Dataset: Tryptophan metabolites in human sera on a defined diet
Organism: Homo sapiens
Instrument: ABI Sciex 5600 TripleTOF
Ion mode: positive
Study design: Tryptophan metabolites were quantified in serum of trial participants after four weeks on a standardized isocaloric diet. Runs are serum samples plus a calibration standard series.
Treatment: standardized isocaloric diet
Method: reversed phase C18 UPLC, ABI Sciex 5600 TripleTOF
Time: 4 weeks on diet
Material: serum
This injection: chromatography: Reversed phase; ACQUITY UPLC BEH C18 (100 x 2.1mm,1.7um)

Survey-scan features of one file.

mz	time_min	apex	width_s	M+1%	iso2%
275.919	7.86	8.7e1	23	-	-
135.057	7.86	8.1e1	32	-	-
96.052	7.86	6.9e1	46	-	-
132.113	7.86	6.1e1	51	-	-
391.331	7.90	4.5e2	28	-	-
121.112	7.90	3.5e2	9	-	-
301.184	7.90	2.8e2	14	-	-
120.091	7.90	2.4e2	11	-	-
185.108	7.90	1.5e2	18	-	-
279.151	7.90	1.4e2	14	-	-
180.122	7.94	8.2e1	18	-	-
233.137	7.97	8.7e1	21	-	-
383.308	8.01	4.9e2	14	-	-
137.108	8.01	4.4e2	14	-	-
208.965	8.01	4.2e2	11	-	-
229.165	8.01	3.6e2	9	-	-
239.115	8.01	2.9e2	16	-	-
199.115	8.01	2.7e2	16	-	-
157.982	8.01	2.4e2	18	-	-
207.122	8.01	2.4e2	21	-	-
413.316	8.01	2.3e2	18	-	-
140.082	8.01	2.3e2	9	-	-
94.973	8.01	2.2e2	18	-	-
305.191	8.01	2.1e2	18	-	-
181.102	8.01	2.1e2	23	-	-
203.075	8.01	2.1e2	7	-	-
145.968	8.01	2.1e2	14	-	-
225.281	8.01	2.0e2	28	-	-
206.109	8.01	1.7e2	14	-	-
392.335	8.01	1.6e2	23	-	-
219.124	8.01	1.6e2	30	-	-
172.995	8.01	1.6e2	39	-	-
161.112	8.01	1.5e2	21	-	-
261.158	8.01	1.5e2	41	-	-
302.229	8.01	1.4e2	18	-	-
144.116	8.01	1.3e2	60	-	-
98.991	8.01	1.2e2	39	-	-
263.153	8.01	1.1e2	25	-	-
170.112	8.01	1.1e2	18	-	-
135.093	8.01	9.3e1	23	-	-
